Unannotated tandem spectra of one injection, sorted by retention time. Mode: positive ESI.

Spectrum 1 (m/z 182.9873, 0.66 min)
101.004 4; 105.982 8; 114.987 18; 123.993 29; 124.991 4; 143.992 6; 144.991 100; 145.988 17; 153.995 7; 154.994 5; 168.963 3

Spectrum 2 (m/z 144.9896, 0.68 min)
79.023 7; 95.010 4; 105.981 7; 107.001 8; 110.009 8; 114.988 21; 115.982 5; 116.006 29; 116.910 12; 117.005 3; 119.013 5; 122.994 7; 123.993 100; 124.990 13; 125.010 11; 132.998 4; 134.921 41; 135.922 4; 136.918 3; 144.989 6

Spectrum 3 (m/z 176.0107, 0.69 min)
93.037 19; 97.995 13; 101.004 64; 107.001 26; 116.006 100; 117.004 11; 118.002 4; 125.012 36; 126.011 4; 137.003 33; 137.999 4; 140.011 9; 146.008 95; 147.007 16; 148.004 3

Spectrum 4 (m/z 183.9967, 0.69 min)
101.003 7; 105.981 5; 114.987 13; 116.005 3; 123.014 5; 123.993 39; 124.991 6; 143.991 8; 144.989 100; 145.987 18; 148.993 3; 150.952 3; 153.016 8; 153.994 12; 154.994 7; 168.963 6

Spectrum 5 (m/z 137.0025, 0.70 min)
63.999 7; 77.003 4; 79.022 71; 86.097 17; 95.010 10; 97.012 4; 97.030 5; 97.997 5; 100.006 15; 101.008 11; 107.002 17; 108.017 9; 108.991 9; 109.012 98; 110.009 25; 111.007 5; 116.006 100; 117.006 7; 118.016 98; 118.087 4; 119.016 19; 120.001 8; 120.016 4; 120.992 7; 123.987 6; 125.011 42; 126.007 4; 131.999 11

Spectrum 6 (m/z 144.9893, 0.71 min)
62.019 5; 79.022 7; 90.949 4; 97.995 4; 105.981 9; 107.000 6; 110.009 8; 114.985 19; 116.006 34; 116.910 11; 117.002 4; 117.999 5; 119.014 8; 122.994 11; 123.992 100; 124.991 13; 125.011 14; 126.010 5; 132.926 4; 133.000 9; 134.921 44; 136.916 4; 140.013 6; 141.006 3; 144.988 6

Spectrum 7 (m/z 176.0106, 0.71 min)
93.038 13; 97.995 11; 101.004 36; 107.001 23; 116.006 100; 117.004 11; 118.002 4; 125.011 34; 126.010 4; 137.002 17; 138.002 3; 140.011 6; 146.008 45; 147.006 8

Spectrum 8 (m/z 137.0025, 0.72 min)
79.022 38; 86.095 9; 97.995 8; 107.002 15; 108.015 5; 109.011 38; 110.013 8; 116.006 100; 117.006 11; 118.017 51; 119.017 11; 125.011 40; 126.010 6; 130.008 7; 132.001 11; 132.999 6; 137.003 5

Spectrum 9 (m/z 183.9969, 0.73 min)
101.004 9; 105.981 4; 114.987 10; 123.992 36; 124.991 5; 143.991 6; 144.989 100; 145.987 17; 146.986 3; 148.993 4; 150.952 3; 153.016 5; 153.994 11; 154.994 6; 168.963 5; 176.970 3

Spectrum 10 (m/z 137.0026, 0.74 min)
61.013 13; 63.999 14; 78.997 4; 79.022 68; 80.023 5; 86.005 13; 86.096 8; 95.009 27; 97.994 7; 100.007 16; 101.005 7; 104.015 11; 107.001 23; 107.999 5; 108.020 13; 109.013 86; 110.010 34; 115.009 8; 116.006 100; 117.002 12; 118.016 97; 119.014 17; 120.006 5; 120.993 5; 125.012 39; 129.003 7; 131.999 5; 132.997 7

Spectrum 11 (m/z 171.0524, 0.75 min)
79.022 5; 93.038 45; 95.034 3; 97.995 8; 107.001 18; 108.017 4; 116.006 100; 125.012 41; 137.003 28; 138.020 13; 139.018 5; 144.989 5; 146.008 93

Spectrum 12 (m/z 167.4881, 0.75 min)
78.013 3; 79.021 16; 93.037 100; 108.018 16; 109.015 5; 114.987 9; 116.005 4; 123.992 42; 124.989 5; 129.014 5; 131.009 5; 134.921 4; 134.957 8; 138.020 22; 139.018 8; 144.990 30; 145.988 6; 150.952 9; 153.994 4

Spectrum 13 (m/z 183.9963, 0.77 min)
79.022 4; 101.003 9; 103.000 3; 105.982 4; 114.987 10; 122.995 3; 123.992 38; 124.992 4; 143.991 6; 144.989 100; 145.987 18; 148.993 5; 150.952 3; 153.016 4; 153.995 11; 154.994 6; 168.963 5; 176.971 4

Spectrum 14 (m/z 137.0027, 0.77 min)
79.022 33; 81.018 3; 86.097 5; 97.996 4; 101.004 6; 107.001 14; 107.997 4; 109.011 37; 110.010 8; 116.006 100; 117.004 10; 118.018 48; 119.014 6; 123.993 5; 125.012 42; 126.009 9; 132.003 7; 133.000 9

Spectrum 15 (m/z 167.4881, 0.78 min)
65.006 3; 78.013 6; 79.022 15; 93.038 100; 105.981 5; 108.017 23; 109.015 6; 114.988 16; 116.006 5; 122.994 4; 123.992 66; 124.990 13; 129.014 4; 131.005 4; 134.920 9; 134.958 12; 138.019 28; 139.019 11; 144.989 47; 145.986 6; 149.945 6; 150.951 12; 152.931 5; 153.993 4

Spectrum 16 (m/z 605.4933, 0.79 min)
137.925 3; 150.955 7; 152.948 100; 153.948 7; 154.946 9; 168.964 5; 170.959 69; 171.962 5; 172.955 4; 188.971 5; 527.478 15; 527.980 3; 528.479 3; 545.489 29; 545.992 8; 546.490 4; 565.970 3; 566.485 7

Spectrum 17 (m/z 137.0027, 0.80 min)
79.022 44; 86.096 4; 95.011 6; 97.997 3; 101.005 5; 107.001 29; 109.011 27; 110.010 9; 116.006 100; 117.004 13; 118.016 51; 119.015 10; 125.011 46; 126.011 4; 130.009 8; 132.000 8; 132.109 4; 133.003 5

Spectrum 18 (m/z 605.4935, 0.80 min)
137.925 3; 144.991 3; 150.952 9; 152.948 100; 153.950 7; 154.948 9; 168.963 6; 170.959 69; 171.960 7; 172.954 4; 188.969 6; 527.475 13; 545.490 25; 545.990 5; 546.492 6; 566.487 5; 575.495 3

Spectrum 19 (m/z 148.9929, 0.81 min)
62.020 3; 79.023 13; 101.014 16; 105.981 7; 107.001 6; 109.009 5; 110.019 9; 114.003 6; 114.988 22; 116.006 34; 118.015 6; 123.009 76; 123.992 100; 124.991 11; 125.012 15; 131.013 4; 132.014 18; 134.921 10; 137.002 4; 141.016 11; 144.988 20; 145.985 4; 146.009 14; 147.007 4

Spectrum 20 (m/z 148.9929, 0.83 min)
79.022 17; 101.013 6; 105.982 4; 107.003 7; 109.011 5; 110.020 12; 114.003 4; 114.987 23; 116.005 43; 116.909 4; 117.006 5; 118.016 5; 123.009 54; 123.992 100; 124.991 14; 125.012 18; 131.016 5; 132.014 18; 132.998 4; 134.920 15; 137.002 9; 141.017 4; 144.989 21; 145.989 6; 146.008 16

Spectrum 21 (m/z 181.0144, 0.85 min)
97.996 3; 101.004 81; 103.000 5; 105.981 3; 107.001 8; 114.987 10; 116.006 26; 117.004 11; 118.002 4; 123.993 39; 124.992 4; 125.012 10; 126.010 4; 137.002 4; 138.001 4; 140.011 8; 143.991 7; 144.989 100; 145.987 16; 146.008 16; 147.006 14; 153.995 11; 154.994 5; 168.964 6

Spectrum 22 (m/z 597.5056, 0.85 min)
58.961 4; 95.009 16; 101.067 4; 136.975 68; 150.949 4; 152.947 38; 154.985 22; 170.959 15; 172.992 7; 207.033 3; 284.108 7; 300.077 4; 310.162 3; 337.107 9; 368.967 5; 395.487 21; 424.473 8; 463.982 4; 480.494 7; 498.501 8; 519.492 100; 519.992 18; 520.495 15; 528.494 76; 528.994 16; 529.506 5; 539.990 4; 545.477 8

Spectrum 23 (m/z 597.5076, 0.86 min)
58.961 7; 95.011 7; 136.976 28; 137.977 4; 150.958 7; 152.949 18; 154.986 31; 168.980 4; 170.959 9; 172.999 6; 300.081 4; 337.106 9; 424.470 3; 442.486 6; 451.490 7; 480.492 14; 498.486 4; 507.496 7; 519.492 100; 519.992 17; 520.487 6; 521.488 3; 528.497 65; 528.997 15; 529.498 13; 537.509 3; 545.486 4; 545.991 3

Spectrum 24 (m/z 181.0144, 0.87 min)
101.004 84; 102.006 3; 103.000 6; 107.001 5; 114.987 11; 116.006 29; 117.004 12; 123.992 39; 124.991 6; 125.012 11; 126.010 4; 137.002 4; 138.001 5; 139.002 3; 140.011 7; 143.991 7; 144.989 100; 145.988 18; 146.007 14; 147.006 15; 148.004 4; 153.994 10; 154.995 7; 168.963 6; 178.124 3

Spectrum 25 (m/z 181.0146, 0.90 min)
101.004 81; 102.999 4; 105.981 4; 107.001 5; 114.987 8; 116.006 27; 117.004 12; 118.003 3; 123.993 32; 124.991 4; 125.012 9; 126.010 4; 137.002 4; 138.001 5; 140.012 10; 143.992 7; 144.989 100; 145.987 15; 146.008 13; 147.006 13; 148.004 4; 153.994 9; 154.993 5; 168.962 5; 178.124 4

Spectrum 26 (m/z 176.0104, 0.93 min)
97.995 8; 101.004 81; 107.001 22; 116.006 100; 117.004 12; 118.001 3; 125.012 37; 126.009 4; 137.002 29; 138.001 4; 140.011 8; 146.008 96; 147.006 17; 148.006 3

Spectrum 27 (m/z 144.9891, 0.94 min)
62.019 3; 78.016 3; 79.022 7; 80.945 4; 97.995 6; 101.005 4; 105.982 8; 107.001 7; 108.001 4; 110.010 5; 114.987 26; 116.007 48; 116.912 7; 117.004 8; 118.001 4; 119.017 5; 122.995 11; 123.993 100; 124.990 12; 125.011 22; 134.920 37; 141.008 4; 141.018 4; 142.975 4; 144.992 6

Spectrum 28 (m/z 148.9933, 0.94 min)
79.022 15; 101.015 9; 105.071 19; 105.981 6; 107.000 9; 109.066 5; 110.018 9; 114.005 4; 114.987 16; 116.006 47; 117.004 5; 118.017 5; 123.009 75; 123.993 100; 124.991 15; 125.011 19; 131.017 4; 132.014 23; 133.004 4; 133.008 4; 133.066 37; 134.922 12; 137.003 4; 138.019 3; 141.017 7; 144.989 27; 145.988 4; 146.007 10

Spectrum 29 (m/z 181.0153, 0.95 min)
79.022 4; 101.004 89; 102.006 3; 103.000 5; 107.000 6; 114.987 8; 116.006 26; 117.004 13; 118.003 4; 123.992 33; 124.991 4; 125.012 10; 126.009 4; 137.003 5; 138.001 4; 140.012 9; 143.990 7; 144.989 100; 145.987 15; 146.008 16; 147.006 18; 148.004 4; 150.953 4; 153.995 10; 154.993 6; 168.963 5; 178.124 6

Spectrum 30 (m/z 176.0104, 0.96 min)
97.995 8; 101.004 84; 102.006 3; 107.001 22; 116.006 100; 117.004 12; 125.012 38; 126.010 4; 137.003 33; 138.000 5; 140.012 7; 146.008 97; 147.006 16; 148.004 5

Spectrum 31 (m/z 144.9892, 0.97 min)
79.023 10; 84.045 6; 85.029 4; 97.995 4; 101.003 5; 105.980 4; 107.001 9; 108.998 4; 110.012 10; 114.988 20; 116.005 67; 116.912 8; 116.965 5; 117.004 12; 118.003 5; 118.026 6; 119.020 5; 122.995 15; 123.992 100; 124.990 19; 125.012 29; 132.926 4; 134.921 51; 135.926 4; 136.919 4; 140.009 8; 140.070 4; 143.036 4

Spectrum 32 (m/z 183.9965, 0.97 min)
79.022 7; 101.003 16; 102.006 4; 103.000 5; 105.981 6; 114.987 17; 122.994 5; 123.992 71; 124.991 9; 134.920 5; 143.992 7; 144.989 100; 145.987 19; 148.992 4; 150.953 6; 153.994 11; 154.993 6; 167.955 3; 168.963 13; 176.970 10

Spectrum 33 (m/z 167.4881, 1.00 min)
78.014 8; 79.022 15; 84.962 7; 93.037 31; 99.011 3; 105.981 4; 108.018 13; 114.986 6; 122.035 4; 122.997 7; 123.992 51; 124.991 7; 129.014 9; 134.922 4; 134.955 13; 138.019 56; 139.018 22; 140.014 5; 143.990 6; 144.989 100; 145.987 20; 146.992 5; 148.991 5; 150.952 14; 151.097 4; 153.994 16; 154.994 7; 163.045 4

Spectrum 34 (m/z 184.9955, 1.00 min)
79.022 4; 101.004 5; 102.999 5; 105.981 3; 107.053 5; 114.987 8; 123.992 39; 124.991 4; 143.991 8; 144.989 100; 145.987 17; 148.993 7; 153.994 14; 154.993 8; 168.963 7; 176.971 6

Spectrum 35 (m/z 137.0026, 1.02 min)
79.022 31; 86.097 3; 95.010 6; 97.996 3; 100.006 3; 101.005 3; 107.000 14; 109.012 16; 116.006 100; 116.967 4; 117.002 9; 118.016 27; 119.016 7; 125.011 37; 126.008 9; 128.012 3; 132.009 4; 135.044 3

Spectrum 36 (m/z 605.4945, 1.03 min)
95.011 3; 137.923 4; 150.953 7; 152.948 100; 153.950 5; 154.944 10; 168.963 7; 170.959 66; 171.960 7; 172.955 6; 188.972 5; 527.475 11; 527.977 5; 545.488 24; 545.994 6; 546.484 3; 566.482 5

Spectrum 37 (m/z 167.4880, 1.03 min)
78.015 8; 79.022 13; 84.962 5; 93.038 40; 105.981 4; 108.016 7; 109.018 3; 114.987 11; 116.009 3; 122.995 7; 123.992 63; 124.992 8; 129.013 7; 131.007 5; 138.018 47; 139.016 11; 143.991 5; 144.988 100; 145.987 17; 148.992 4; 150.952 9; 153.995 12; 154.992 7; 163.039 3

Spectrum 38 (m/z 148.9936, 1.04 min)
62.019 4; 79.022 19; 101.013 8; 105.072 5; 105.983 4; 107.002 8; 107.049 4; 109.016 4; 110.018 14; 114.004 5; 114.987 26; 115.985 4; 116.006 61; 118.017 6; 123.009 87; 123.992 100; 124.990 11; 125.012 24; 131.017 5; 132.014 27; 133.067 14; 134.922 11; 137.005 7; 139.000 4; 141.021 5; 144.988 20; 146.008 14; 147.007 7

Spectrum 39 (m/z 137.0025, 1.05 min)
79.022 32; 95.012 5; 97.996 7; 101.004 3; 107.001 17; 109.011 25; 116.006 100; 116.968 4; 117.005 8; 118.017 25; 123.991 5; 125.012 37; 126.009 6

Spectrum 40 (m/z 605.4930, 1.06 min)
137.922 4; 150.953 5; 152.948 100; 153.951 6; 154.946 12; 168.961 4; 170.959 71; 171.957 5; 172.954 4; 188.970 5; 527.472 11; 528.482 3; 536.489 3; 545.489 25; 545.999 3; 566.496 5

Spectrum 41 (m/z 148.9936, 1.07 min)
62.021 4; 79.022 19; 101.013 8; 105.981 4; 107.001 8; 107.047 4; 109.009 6; 110.019 10; 114.004 7; 114.986 16; 116.006 51; 117.003 6; 118.017 5; 123.008 73; 123.992 100; 124.992 17; 125.010 18; 131.018 5; 132.014 22; 134.921 13; 134.980 5; 135.049 4; 137.004 9; 138.022 4; 139.019 4; 141.015 8; 144.988 22; 146.008 21

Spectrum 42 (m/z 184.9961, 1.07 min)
79.021 3; 101.004 5; 103.000 6; 107.053 14; 114.987 6; 123.993 38; 124.990 4; 143.991 6; 144.989 100; 145.987 18; 148.993 7; 150.952 3; 153.995 14; 154.994 6; 168.963 6; 176.971 6

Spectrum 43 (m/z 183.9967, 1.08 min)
79.022 4; 101.004 18; 102.007 3; 103.000 6; 105.981 3; 107.053 17; 114.987 8; 123.992 36; 124.990 5; 143.990 7; 144.989 100; 145.987 17; 148.992 6; 150.953 4; 153.994 11; 154.995 7; 168.964 7; 176.970 6

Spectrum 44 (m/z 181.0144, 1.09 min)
79.022 6; 101.004 100; 102.999 7; 105.981 7; 107.000 9; 107.053 14; 114.986 15; 116.006 47; 117.004 19; 118.003 7; 122.995 4; 123.992 68; 124.991 9; 125.012 18; 126.010 8; 134.919 4; 137.002 4; 140.011 9; 143.991 6; 144.989 86; 145.987 14; 146.008 16; 147.006 12; 150.952 6; 153.994 10; 154.994 5; 168.962 10; 178.125 9

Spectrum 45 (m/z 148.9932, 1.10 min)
79.022 13; 97.997 5; 101.014 12; 105.982 5; 107.001 8; 110.017 8; 114.003 3; 114.987 16; 116.006 34; 117.004 8; 123.008 54; 123.993 100; 124.991 14; 125.012 21; 132.014 15; 134.921 15; 137.001 7; 141.016 7; 144.988 9; 146.009 16; 147.007 3

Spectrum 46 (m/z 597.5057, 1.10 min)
58.962 10; 136.976 70; 138.973 8; 150.957 9; 152.949 28; 154.985 30; 159.065 8; 170.961 16; 172.998 9; 395.484 8; 419.997 6; 424.476 18; 442.476 8; 442.993 6; 463.481 8; 472.493 10; 480.489 14; 498.496 14; 507.505 12; 519.489 93; 519.995 56; 520.494 15; 528.496 100; 528.988 23; 529.487 5; 536.476 9; 536.523 6; 545.491 11

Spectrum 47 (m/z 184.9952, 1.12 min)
79.023 4; 101.003 6; 103.000 5; 107.053 13; 114.987 8; 123.992 31; 124.991 6; 141.960 3; 143.991 6; 144.989 100; 145.988 17; 148.992 6; 153.994 11; 154.994 5; 155.993 3; 168.961 5; 176.971 5

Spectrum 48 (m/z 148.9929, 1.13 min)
79.021 11; 101.014 9; 105.981 8; 107.000 7; 109.009 4; 110.019 9; 114.004 4; 114.987 23; 116.006 47; 117.005 7; 118.018 5; 123.010 60; 123.993 100; 124.990 11; 125.012 21; 131.014 6; 132.013 15; 133.002 5; 134.920 14; 134.978 3; 137.002 10; 141.016 4; 144.990 13; 146.009 22

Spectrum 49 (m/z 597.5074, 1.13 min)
58.961 4; 79.025 5; 95.013 8; 97.067 7; 136.976 48; 150.966 10; 152.948 11; 154.986 15; 170.961 16; 247.015 4; 333.054 3; 382.711 4; 424.460 4; 441.307 4; 442.491 10; 451.494 4; 451.982 5; 463.481 4; 480.480 6; 498.479 6; 519.493 100; 519.996 14; 528.496 76; 528.996 20; 529.495 4; 537.485 6; 539.992 8; 545.486 9

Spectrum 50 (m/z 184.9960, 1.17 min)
79.022 5; 101.005 7; 103.000 8; 107.053 5; 114.987 9; 123.992 41; 124.990 4; 141.960 3; 143.992 7; 144.989 100; 145.987 18; 148.993 6; 150.952 4; 153.994 12; 154.995 7; 168.964 7; 176.971 6

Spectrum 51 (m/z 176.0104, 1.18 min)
95.009 3; 97.995 9; 101.004 55; 107.000 24; 116.006 100; 117.004 13; 118.001 3; 125.012 40; 126.009 4; 137.002 15; 140.010 6; 146.008 51; 147.006 9

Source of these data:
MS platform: Maxis II HD Bruker q-TOF
Sample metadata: method: filtering window 9 Da; material: NIH natural products library plate 15
Data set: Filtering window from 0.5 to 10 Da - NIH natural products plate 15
